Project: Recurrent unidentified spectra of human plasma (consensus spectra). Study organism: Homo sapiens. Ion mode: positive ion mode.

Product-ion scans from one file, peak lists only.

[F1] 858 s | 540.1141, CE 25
454.6978 22
353.1820 22
297.1453 12
225.1234 27
215.1392 23
197.1286 100
129.1025 18
101.0712 33
86.0968 50
84.0447 28

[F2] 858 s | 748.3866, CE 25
748.3863 100
643.3293 1
616.2926 1
615.7914 2
507.2878 1
311.1326 1
135.0003 2
86.0935 1
80.9449 1

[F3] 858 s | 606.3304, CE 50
407.2508 29
225.1703 25
173.1276 16
159.0908 73
130.0642 21
112.0860 21
110.0704 34
86.0955 100
70.0642 21
60.0434 11

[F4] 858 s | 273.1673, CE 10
273.1673 100
250.9388 1
249.1010 1
232.9282 2
231.0904 1
214.9178 1

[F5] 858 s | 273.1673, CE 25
273.1672 100
232.9281 2
214.9175 1
208.9550 1
196.1120 3
84.9596 1

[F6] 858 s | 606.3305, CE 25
531.7772 19
484.7417 22
484.2404 52
475.7365 35
475.2351 82
440.7244 19
407.2508 20
245.1852 31
201.1226 19
86.0955 100

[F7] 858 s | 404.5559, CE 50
379.2564 10
225.1706 16
159.0912 68
132.1014 13
130.0646 21
112.0864 15
110.0707 28
86.0959 100
70.0645 16
60.0438 10

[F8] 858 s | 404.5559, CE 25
396.7024 5
396.2009 12
362.1916 7
361.6900 19
347.6925 4
297.1688 5
159.0912 9
132.1014 42
87.0992 5
86.0959 100

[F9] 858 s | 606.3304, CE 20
606.3300 100
540.7824 16
532.2784 18
531.7772 35
484.7418 17
484.2403 40
475.7365 15
475.2350 38
245.1850 21
86.0952 36

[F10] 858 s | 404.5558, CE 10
398.8870 3
245.1856 5
133.1045 6
132.1012 100
87.0990 3
86.0957 69

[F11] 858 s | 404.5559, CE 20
396.2008 6
362.1916 4
361.6899 11
322.8346 3
159.0911 3
132.1013 57
87.0991 4
86.0958 100

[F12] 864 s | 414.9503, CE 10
414.9502 90
393.0159 6
375.0053 4
219.9728 4
218.9694 100
133.0853 3

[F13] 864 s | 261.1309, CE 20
261.1308 100
255.9188 1
237.9083 3

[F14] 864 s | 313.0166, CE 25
290.0005 7
271.9899 7
266.9845 30
266.9110 14
248.9738 100
248.9004 23
238.9160 5
230.9632 27
220.9054 8
185.0118 11

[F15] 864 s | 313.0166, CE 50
210.9210 15
203.0224 15
192.9104 22
187.0274 24
185.0118 100
169.0168 19
167.0012 39
134.0120 19
84.9592 34
56.9642 21

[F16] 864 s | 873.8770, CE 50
240.1334 12
213.0972 17
156.0757 30
120.0797 71
110.0702 37
88.0382 11
87.0542 20
72.0797 100
70.0640 17
70.0276 26

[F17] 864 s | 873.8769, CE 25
873.8762 44
674.3367 40
527.2678 88
497.1984 49
440.2358 50
382.1713 40
369.1985 47
213.0972 62
156.0757 100
110.0702 37

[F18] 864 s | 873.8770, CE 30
527.2679 82
497.1984 53
440.2359 46
382.1713 47
240.1333 58
230.0762 44
213.0972 52
156.0757 93
110.0701 54
72.0796 100

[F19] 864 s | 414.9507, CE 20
219.9728 4
218.9695 100
133.0855 5
89.0593 5

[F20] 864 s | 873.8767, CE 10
873.8759 100

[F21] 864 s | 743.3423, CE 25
680.8504 48
680.3491 66
578.3044 34
504.7698 34
497.1985 35
382.1714 30
337.1499 29
268.1285 29
240.1335 57
72.0799 100

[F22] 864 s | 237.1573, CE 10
237.1574 100
213.9228 1
104.0707 1

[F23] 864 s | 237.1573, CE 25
237.1573 100
213.9227 2
169.9328 2
104.0706 2
56.0496 1
55.9345 1

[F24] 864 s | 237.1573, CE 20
237.1573 100
213.9227 2
169.9328 1
104.0707 2

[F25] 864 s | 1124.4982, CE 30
532.1885 20
514.1782 21
385.1356 20
328.1619 35
316.1143 54
288.1193 61
217.0823 100
201.0874 39
189.0874 29
110.0718 19

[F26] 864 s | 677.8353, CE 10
605.3113 5
605.0614 5
565.0486 6
564.7981 7
564.5476 6
293.1048 7
292.1013 66
275.0940 11
274.0907 100
204.0851 5

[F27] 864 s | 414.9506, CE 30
248.9736 3
219.9728 4
218.9694 100
139.0125 11
89.0592 7

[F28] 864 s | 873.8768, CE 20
873.8761 100
865.3665 7
674.3362 7
625.7802 8
527.2674 13
497.1978 5
440.2352 6
369.1981 6
213.0968 8
156.0752 11

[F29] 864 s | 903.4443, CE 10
903.4437 100
807.7482 2
807.4148 14
807.0796 37
806.7453 62
806.4111 49

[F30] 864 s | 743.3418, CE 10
743.6755 100
743.3414 88

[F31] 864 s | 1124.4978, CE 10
1124.4973 100
178.2303 2

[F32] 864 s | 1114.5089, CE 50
240.1328 19
195.0860 17
183.1476 15
120.0792 91
112.0853 25
110.0697 52
87.0537 27
72.0792 100
70.0635 98
70.0271 28

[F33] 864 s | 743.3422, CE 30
680.8503 29
680.3489 39
578.3040 19
504.7695 17
497.1983 15
337.1495 21
268.1280 17
240.1330 39
87.0538 18
72.0792 100

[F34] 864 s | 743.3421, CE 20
743.3412 100
738.3352 35
738.0013 59
737.6677 57
680.8503 21
680.3490 28
504.7694 22
497.1981 27
382.1711 24
72.0792 20

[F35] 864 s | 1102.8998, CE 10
1103.2336 100
1102.9001 56

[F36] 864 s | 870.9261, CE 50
215.1393 50
197.1288 28
129.1026 61
110.0716 100
102.0554 24
101.0714 55
86.0968 87
84.0812 59
84.0449 73
70.0656 63

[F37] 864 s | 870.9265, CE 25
828.4279 21
828.1776 49
827.9275 85
827.6770 100
827.4271 58
823.4229 5
823.1754 5
811.9279 11
811.6776 11
811.4278 6

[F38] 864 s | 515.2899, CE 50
270.1240 30
269.1398 31
240.1344 22
159.0919 18
130.0653 37
129.1024 100
86.0967 56
84.0810 68
84.0447 29
72.0811 43

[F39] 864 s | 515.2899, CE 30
426.1767 18
298.1188 24
287.1503 21
270.1238 34
246.1813 41
240.1343 41
130.0652 27
129.1024 100
86.0967 21
72.0811 20

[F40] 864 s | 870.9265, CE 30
828.1774 56
827.9275 98
827.6772 100
827.4270 59
811.9274 42
811.6775 47
645.8492 31
246.1563 48
215.1392 59
101.0713 30

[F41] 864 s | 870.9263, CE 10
828.6776 7
828.4280 23
828.1777 51
827.9274 86
827.6770 100
827.4270 54

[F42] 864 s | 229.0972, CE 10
229.0969 100
207.0196 3
187.9851 4
187.9592 5
186.9808 4
186.9561 5
184.0035 3
165.9999 5
165.9622 2
163.9648 5

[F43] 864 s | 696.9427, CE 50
215.1392 37
197.1286 24
129.1025 54
110.0716 73
102.0553 27
101.0712 39
86.0968 100
84.0811 63
84.0447 82
70.0655 79

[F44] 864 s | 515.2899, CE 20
515.2945 30
506.7859 53
506.2845 100
474.2920 43
426.1770 33
375.2238 26
298.1187 29
287.1503 20
246.1813 28
129.1024 40

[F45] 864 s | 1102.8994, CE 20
1102.9000 100
1097.5604 5
1097.2288 6
1082.5698 3
1082.2343 10
1081.8995 11
1081.5660 8
759.3890 3
246.1562 28
218.9701 4

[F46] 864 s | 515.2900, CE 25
506.2845 48
474.2921 39
426.1770 40
375.2239 29
298.1188 40
287.1504 32
270.1238 33
246.1813 49
240.1344 34
129.1024 100

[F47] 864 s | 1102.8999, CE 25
1102.9001 79
1097.8943 11
1097.5625 13
1097.2274 11
1082.5688 24
1082.2354 45
1081.9008 50
1081.5667 31
759.3893 12
246.1564 100

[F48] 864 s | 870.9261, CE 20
828.6784 7
828.4279 26
828.1776 57
827.9272 94
827.6769 100
827.4270 56

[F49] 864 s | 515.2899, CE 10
515.2906 100
507.2830 2
506.7840 7
506.2845 10
493.2481 1
475.2364 2
474.2928 1
375.2238 1
246.1814 1
118.0864 1

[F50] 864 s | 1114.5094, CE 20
1114.5083 100
1106.5016 2
1057.4954 2
1056.9962 2
867.4140 3
866.9139 7
866.4122 11
680.8495 6
680.3474 7
218.9688 12

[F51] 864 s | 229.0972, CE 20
229.0970 100
184.0040 8
183.0916 23
181.9507 4
166.0000 6
163.9649 6
163.9400 5
119.9749 8
115.9638 5
114.9712 4

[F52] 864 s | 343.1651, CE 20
343.1652 100
328.1416 24
327.2011 20
313.1546 24
297.1232 10
283.2629 11
181.0236 5
177.1123 7
133.0860 24
89.0598 18

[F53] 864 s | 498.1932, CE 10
498.1936 100
483.1874 5
476.6994 9
476.1980 19
454.6705 7
448.6677 6
448.1667 14
419.6552 5
155.0922 18
130.0644 7

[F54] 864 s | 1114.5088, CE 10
1114.5078 100
178.2288 1

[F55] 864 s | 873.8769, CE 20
873.8767 66
674.3367 12
527.2682 51
497.1990 26
440.2361 42
382.1719 20
369.1992 46
213.0979 68
156.0764 100
110.0709 21

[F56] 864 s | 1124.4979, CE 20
1124.4976 100
1093.4984 13
1093.0007 25
1092.4993 20
859.4069 7
858.9062 9
823.3820 6
603.2924 6
456.2568 9
328.1618 20

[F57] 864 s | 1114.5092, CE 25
1114.5082 100
867.4146 13
866.9144 34
866.4128 41
744.8707 16
694.3627 14
680.8505 28
680.3483 39
344.1811 12
218.9697 21

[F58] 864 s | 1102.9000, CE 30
1082.5675 11
1082.2354 20
1081.9012 24
1081.5676 12
361.1834 14
246.1564 100
215.1395 16
175.1194 10
101.0715 16
87.0797 14

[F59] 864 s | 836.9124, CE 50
246.1563 24
215.1394 45
129.1026 27
110.0718 56
102.0554 30
101.0714 48
86.0969 91
84.0813 37
84.0449 80
70.0656 100

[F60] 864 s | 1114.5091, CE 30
694.3617 33
680.8501 36
680.3492 42
497.1990 39
344.1814 59
211.1440 42
183.1492 34
112.0869 54
72.0808 30
70.0652 100
